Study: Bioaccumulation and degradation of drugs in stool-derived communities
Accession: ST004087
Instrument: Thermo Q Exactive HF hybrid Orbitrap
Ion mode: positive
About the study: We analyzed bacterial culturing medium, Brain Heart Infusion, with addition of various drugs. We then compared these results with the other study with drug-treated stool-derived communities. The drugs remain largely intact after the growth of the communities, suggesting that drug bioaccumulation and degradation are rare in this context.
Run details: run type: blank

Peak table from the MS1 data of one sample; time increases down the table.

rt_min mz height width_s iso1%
1.68 230.0845 5.6e4 5 -
1.68 126.0914 4.8e4 6 -
1.68 148.1121 4.7e4 4 -
1.69 299.9127 2.6e5 31 -
1.69 214.1054 1.5e5 7 -
1.69 307.8998 1.3e5 12 -
1.69 290.2690 1.1e5 9 -
1.69 95.9738 9.8e4 25 -
1.69 205.0860 9.2e4 14 -
1.69 304.9165 8.7e4 11 -
1.69 198.1491 8.4e4 10 -
1.69 134.0602 6.0e4 7 -
1.69 256.1754 4.9e4 4 -
1.69 118.1228 9.3e5 5 8
1.69 437.7962 1.7e5 23 -
1.69 302.3053 1.2e5 8 -
1.69 96.9616 9.1e4 14 -
1.69 95.0607 9.1e4 9 -
1.69 96.9722 8.7e4 21 -
1.69 146.0601 7.5e4 18 -
1.69 304.9022 6.5e4 7 -
1.69 206.0668 5.3e4 5 -
1.70 140.9618 2.9e5 25 -
1.70 407.8217 2.0e5 24 -
1.70 304.1909 1.5e5 4 -
1.70 99.0139 1.4e5 5 -
1.70 205.0171 1.1e5 5 -
1.70 287.9802 1.0e5 34 -
1.70 400.8452 8.0e4 19 -
1.70 134.0449 7.1e4 13 -
1.70 193.9592 6.5e4 3 -
1.71 142.9620 2.4e5 15 -
1.71 154.0863 1.8e5 5 -
1.71 97.5147 1.7e5 15 -
1.71 288.8911 1.5e5 16 -
1.71 433.8191 1.3e5 16 -
1.71 155.1179 1.0e5 10 -
1.71 77.9993 1.0e5 7 -
1.71 81.0452 8.1e4 34 -
1.71 216.1384 7.6e4 17 -
1.71 109.1015 6.8e4 3 -
1.71 139.0754 6.7e4 5 -
1.71 336.3108 5.2e4 3 -
1.72 130.1592 4.8e5 21 -
1.72 219.1744 3.8e5 9 -
1.72 246.2429 1.6e5 10 -
1.72 82.0656 1.3e5 12 -
1.72 182.9389 1.2e5 5 -
1.72 277.1912 1.2e5 13 -
1.72 196.0481 1.1e5 10 -
1.72 158.9724 8.7e4 27 -
1.72 140.0707 8.2e4 21 -
1.72 196.0169 7.8e4 10 -
1.72 153.0658 7.7e4 4 -
1.72 199.1441 7.6e4 11 -
1.72 182.1904 6.8e4 5 -
1.72 132.1084 6.8e4 3 -
1.72 113.0348 6.5e4 4 -
1.72 99.0920 5.9e4 6 -
1.72 143.1068 5.4e4 5 -
1.72 244.1659 5.0e4 4 -
1.72 274.2741 7.2e5 9 20
1.72 285.8935 2.4e5 16 -
1.72 230.2479 2.2e5 2 -
1.72 182.9763 2.1e5 11 -
1.72 327.9184 2.0e5 24 -
1.72 182.0813 1.8e5 41 -
1.72 212.1183 1.6e5 14 -
1.72 152.9949 1.0e5 22 -
1.72 137.9985 9.2e4 12 -
1.72 141.1023 8.5e4 60 -
1.72 124.0931 7.8e4 4 -
1.72 184.1332 7.1e4 7 -
1.72 69.0704 6.9e4 10 -
1.72 141.1387 6.7e4 2 -
1.72 213.1599 6.2e4 6 -
1.73 149.1113 5.3e5 3 -
1.73 268.1041 3.4e5 5 -
1.73 109.0226 2.3e5 14 -
1.73 405.8244 1.7e5 21 -
1.73 214.0314 1.6e5 23 -
1.73 129.1024 1.4e5 14 -
1.73 505.7487 1.1e5 7 -
1.73 303.9041 1.1e5 19 -
1.73 171.9930 8.3e4 17 -
1.73 364.7980 7.6e4 2 -
1.73 185.1285 7.5e4 14 -
1.73 168.1231 6.9e4 11 -
1.73 464.7229 6.9e4 7 -
1.73 455.8069 6.4e4 13 -
1.73 182.9693 6.3e4 5 -
1.74 212.0740 2.6e5 24 -
1.74 139.9987 1.4e5 20 -
1.74 102.1235 1.2e5 9 -
1.74 108.0447 1.0e5 35 -
1.74 115.0756 1.0e5 41 -
1.74 87.0557 9.4e4 27 -
1.74 159.0304 9.0e4 33 -
1.74 221.1535 8.1e4 4 -
1.74 231.1433 7.7e4 12 -
1.74 102.0663 7.6e4 8 -
1.74 140.1265 6.9e4 5 -
1.74 138.0550 6.4e4 9 -
1.74 182.2937 5.3e4 4 -
1.74 89.5071 3.8e5 19 -
1.74 110.5221 2.8e5 10 -
1.74 246.8629 1.3e5 21 -
1.74 214.0702 1.1e5 19 -
1.74 98.0139 1.0e5 18 -
1.74 107.5175 8.2e4 16 -
1.74 160.0229 6.4e4 19 -
1.74 243.0175 6.3e4 6 -
1.74 487.2193 5.3e4 2 -
1.75 114.0664 7.3e5 4 -
1.75 182.9948 1.8e5 9 -
1.75 109.5218 1.6e5 15 -
1.75 116.0789 8.8e4 3 -
1.75 258.0365 7.4e4 2 -
1.75 110.5188 7.1e4 10 -
1.75 182.1653 7.0e4 4 -
1.75 213.2147 6.6e4 20 -
1.75 276.8969 6.4e4 6 -
1.76 84.0448 2.5e5 28 -
1.76 113.0712 1.9e5 35 -
1.76 214.1454 1.6e5 11 -
1.76 183.0291 1.2e5 10 -
1.76 214.1088 1.1e5 20 -
1.76 102.1466 9.8e4 14 -
1.76 159.1492 9.2e4 19 -
1.76 142.0041 9.1e4 11 -
1.76 175.1381 9.0e4 3 -
1.76 142.9965 6.4e4 5 -
1.76 103.1340 4.6e4 3 -
1.76 85.0846 2.7e5 19 -
1.76 77.0395 1.9e5 8 -
1.76 235.1691 6.4e4 6 -
1.76 332.8603 5.1e4 5 -
1.77 88.0397 9.0e4 19 -
1.77 371.3156 8.3e4 20 -
1.77 357.8233 7.3e4 17 -
1.78 156.1384 5.3e5 26 -
1.78 125.1075 4.0e5 15 -
1.78 440.1252 2.0e5 2 -
1.78 218.2114 1.3e5 12 -
1.78 279.2068 9.7e4 10 -
1.78 167.1067 4.7e4 4 -
1.78 190.1226 4.6e4 4 -
1.78 142.1227 5.4e5 34 -
1.78 438.1275 1.4e5 4 -
1.78 102.1088 1.1e5 14 -
1.78 117.0914 8.3e4 10 -
1.78 197.0010 7.3e4 33 -
1.78 395.7956 7.0e4 15 -
1.78 88.0971 6.4e4 10 -
1.78 169.1222 5.5e4 5 -
1.78 168.0657 4.9e4 2 -
1.79 214.0775 2.8e5 48 -
1.79 77.0394 1.7e5 4 -
1.79 182.9757 1.5e5 7 -
1.79 60.0813 1.2e5 19 -
1.79 126.0773 8.7e4 37 -
1.79 299.3054 7.5e4 4 -
1.79 154.1226 6.5e4 9 -
1.79 152.0473 6.0e4 3 -
1.79 271.1665 5.6e4 3 -
1.80 104.1073 6.1e5 5 -
1.80 115.1232 3.3e5 19 -
1.80 73.0765 1.4e5 13 -
1.80 94.0655 1.3e5 24 -
1.80 160.9727 9.5e4 12 -
1.80 203.1391 7.9e4 4 -
1.80 194.1176 6.4e4 5 -
1.80 96.9615 6.1e4 2 -
1.80 99.0140 1.9e5 6 -
1.80 197.1286 1.8e5 13 -
1.80 196.1802 1.3e5 11 -
1.80 214.1054 1.2e5 8 -
1.80 200.1920 8.5e4 4 -
1.80 336.8027 7.5e4 20 -
1.80 364.7978 6.0e4 8 -
1.80 136.1121 5.6e4 2 -
1.80 177.9797 4.3e4 2 -
1.81 214.1014 2.9e5 12 -
1.81 80.0499 2.3e5 19 -
1.81 112.1574 2.3e5 3 -
1.81 127.0867 1.4e5 26 -
1.81 196.1187 9.2e4 29 -
1.81 157.1416 8.4e4 7 -
1.81 174.1277 7.0e4 17 -
1.81 366.7974 6.2e4 7 -
1.81 251.1277 6.1e4 6 -
1.81 141.0911 5.9e4 7 -
1.82 175.1190 4.4e5 26 -
1.82 60.0579 3.8e5 6 -
1.82 286.8921 1.3e5 19 -
1.82 114.1607 1.2e5 3 -
1.82 193.9593 6.6e4 23 -
1.82 191.1283 5.8e4 3 -
1.83 98.0968 2.2e5 12 -
1.83 169.0972 1.2e5 25 -
1.83 295.8704 7.4e4 7 -
1.83 186.1853 6.1e4 31 -
1.83 215.9798 5.6e4 6 -
1.83 363.1721 3.8e4 6 -
1.83 318.7925 9.4e4 18 -
1.83 214.0739 9.2e4 3 -
1.83 88.1090 8.3e4 4 -
1.83 173.1284 6.7e4 6 -
1.83 167.1179 5.2e4 4 -
1.83 140.0819 5.1e4 3 -
1.83 109.1014 5.0e4 4 -
1.84 101.1076 9.6e4 23 -
1.84 185.1148 7.4e4 10 -
1.84 88.1274 6.6e4 12 -
1.85 300.9207 1.3e5 19 -
1.85 86.0604 5.2e5 124 -
1.85 132.0657 7.8e4 17 -
1.85 134.0450 7.1e4 4 -
1.85 464.7572 6.8e4 5 -
1.85 327.8815 6.8e4 7 -
1.85 505.7489 5.3e4 5 -
1.85 213.1598 5.3e4 5 -
1.86 77.0395 1.7e5 4 -
1.86 155.0815 1.3e5 25 -
1.86 275.0438 6.4e4 4 -
1.86 196.2221 5.1e4 2 -
1.87 250.9726 8.3e4 11 -
1.87 276.8968 4.9e4 2 -
1.87 155.1067 4.4e4 5 -
1.87 233.0924 3.9e4 4 -
1.87 87.0921 1.3e5 10 -
1.87 138.1026 9.7e4 16 -
1.87 345.8475 6.0e4 2 -
1.88 193.1085 3.4e5 9 -
1.88 277.8603 8.5e4 30 -
1.88 171.1128 7.1e4 3 -
1.88 132.0739 6.6e4 17 -
1.88 112.0953 6.5e4 8 -
1.88 137.0710 5.7e4 5 -
1.88 152.0819 4.6e4 7 -
1.88 148.0870 4.4e4 4 -
1.89 97.0764 2.8e5 19 -
1.89 110.0715 1.4e5 26 -
1.89 152.0473 8.6e4 4 -
1.89 141.0659 6.2e4 21 -
1.89 221.1535 5.7e4 5 -
1.89 117.1025 5.2e4 6 -
1.89 153.0659 4.9e4 7 -
1.89 60.0580 5.1e5 5 -
1.89 442.4003 1.2e5 13 -
1.89 139.9986 8.6e4 6 -
1.89 182.9992 5.9e4 3 -
1.89 152.0707 5.6e4 3 -
1.89 252.2072 5.4e4 3 -
1.89 80.0211 4.7e4 6 -
1.89 182.1540 4.6e4 4 -
1.89 111.9848 3.6e4 5 -
1.90 147.1128 3.8e5 26 -
1.90 77.9993 9.6e4 7 -
1.91 102.0665 7.6e4 12 -
1.91 171.1381 5.3e4 7 -
1.91 251.1274 5.0e4 5 -
1.91 110.5220 1.5e5 4 -
1.91 124.1121 9.1e4 20 -
1.91 173.1285 7.6e4 5 -
1.91 137.1074 6.7e4 5 -
1.91 566.5701 6.5e4 2 -
1.91 158.9853 6.3e4 7 -
1.91 455.8069 5.9e4 10 -
1.91 181.0334 5.0e4 4 -
1.92 68.1300 9.3e5 2 -
1.92 66.1159 8.3e5 3 -
1.92 88.0761 7.7e5 36 -
1.92 84.1264 4.8e5 2 -
1.92 232.9967 3.4e5 2 -
1.92 143.1853 2.4e5 3 -
1.92 198.1767 1.8e5 5 -
1.92 86.1296 1.6e5 3 -
1.92 90.0666 1.4e5 3 -
1.92 184.1081 1.4e5 5 -
1.92 182.9756 1.3e5 3 -
1.92 222.9681 1.1e5 2 -
1.92 200.0117 1.1e5 7 -
1.92 247.0376 9.9e4 23 -
1.92 214.9700 7.1e4 21 -
1.92 96.9615 5.6e4 5 -
1.92 623.6193 5.3e4 4 -
1.92 184.1333 4.6e4 4 -
1.93 171.0280 3.1e5 2 -
1.93 125.0843 1.5e5 13 -
1.93 280.1625 6.5e4 27 -
1.93 177.9797 6.3e4 11 -
1.93 152.9949 6.3e4 6 -
1.93 235.1539 5.5e4 5 -
1.93 107.5176 4.8e4 3 -
1.93 309.2272 4.5e4 4 -
1.94 60.0580 6.8e5 2 -
1.94 76.0762 3.6e5 2 -
1.94 245.1285 8.6e4 18 -
1.94 272.1427 8.5e4 19 -
1.94 595.5884 8.0e4 8 -
1.94 536.1658 6.9e4 5 -
1.94 165.1371 5.5e4 4 -
1.94 184.1446 5.3e4 5 -
1.94 143.1179 5.3e4 7 -
1.94 202.9750 5.2e4 3 -
1.94 116.1072 3.4e5 13 -
1.94 721.5066 1.2e5 9 -
1.94 179.0353 8.9e4 5 -
1.94 140.1071 6.5e4 5 -
1.94 183.1129 6.1e4 7 -
1.94 132.0657 6.0e4 2 -
1.94 134.0449 4.9e4 13 -
1.94 400.8454 4.6e4 3 -
1.94 230.0846 4.5e4 3 -
1.95 77.0394 1.5e5 2 -
1.95 112.0871 7.7e4 9 -
1.95 163.0978 7.0e4 5 -
1.96 69.1378 6.1e4 2 -
1.96 100.0396 5.4e4 5 -
1.96 144.1132 5.0e4 10 -
1.96 386.8739 5.0e4 16 -
1.96 95.9738 3.8e4 4 -
1.96 182.9756 1.0e5 8 -
1.96 139.9984 6.1e4 5 -
1.96 137.0706 6.0e4 38 -
1.96 235.1692 4.7e4 7 -
1.97 254.2228 3.0e5 8 20
1.97 77.0394 1.7e5 2 -
1.97 145.1700 6.2e4 9 -
1.97 213.1597 4.7e4 9 -
1.97 117.1137 4.6e4 2 -
1.97 397.7928 4.2e4 3 -
1.98 214.0740 1.0e5 2 -
1.98 196.2216 6.4e4 8 -
1.98 149.1172 5.6e4 15 -
1.98 363.1717 5.3e4 5 -
1.98 221.1534 4.0e4 3 -
1.98 90.0917 4.6e5 3 -
1.98 182.9398 6.7e4 9 -
1.98 148.0968 4.8e4 14 -
1.98 169.1223 4.1e4 8 -
1.98 303.9186 3.9e4 5 -
1.99 73.0765 1.5e5 13 -
1.99 340.1550 1.1e5 2 -
1.99 130.0976 1.0e5 15 -
1.99 214.0705 7.5e4 13 -
1.99 228.2323 7.0e4 29 -
1.99 156.1133 6.2e4 16 -
1.99 282.9105 5.8e4 12 -
1.99 538.5387 5.5e4 11 -
1.99 212.1182 5.3e4 2 -
1.99 140.0819 5.2e4 9 -
1.99 171.0765 4.6e4 12 -
1.99 354.7687 4.2e4 8 -
1.99 249.2063 4.1e4 7 -
1.99 310.2223 3.9e4 3 -
1.99 126.0774 3.8e4 8 -
2.00 376.2120 1.8e5 2 -
2.00 77.0395 1.7e5 7 -
2.00 135.1290 1.0e5 2 -
2.00 142.0040 5.6e4 4 -
2.00 361.9076 4.7e4 11 -
2.00 209.0922 4.5e4 5 -
2.00 256.1754 4.2e4 2 -
2.00 191.1284 3.9e4 5 -
2.00 327.8814 3.6e4 4 -
2.00 214.1010 2.5e5 6 -
2.00 196.1802 1.3e5 25 -
2.00 132.1086 7.2e4 4 -
2.00 179.0638 6.6e4 29 -
2.00 96.9722 5.3e4 10 -
2.00 319.8885 5.1e4 7 -
2.00 432.2380 4.9e4 4 -
2.00 133.9271 4.0e4 4 -
2.00 356.2792 3.5e4 4 -
2.01 134.1177 1.7e5 5 -
2.01 98.9846 6.8e4 4 -
2.01 138.0663 6.0e4 10 -
2.01 177.1485 5.3e4 5 -
2.01 197.1675 4.7e4 4 -
2.01 330.9310 4.5e4 12 -
2.01 141.0911 4.3e4 4 -
2.01 246.2429 4.1e4 4 -
2.02 145.9855 5.0e4 7 -
2.03 196.1588 1.2e5 6 -
2.03 183.1017 5.4e4 4 -
2.03 188.1070 5.1e4 4 -
2.03 126.0915 4.6e4 6 -
2.03 140.1553 4.5e4 2 -
2.03 322.8835 4.2e4 3 -
2.03 138.0550 3.6e4 3 -
2.03 152.1282 3.4e4 3 -
2.04 132.0961 9.9e4 21 -
2.04 190.9669 7.2e4 4 -
2.04 153.0659 6.2e4 31 -
2.04 295.8707 6.0e4 13 -
2.04 180.0220 5.5e4 6 -
2.04 139.9984 5.3e4 6 -
2.04 196.1856 4.9e4 2 -
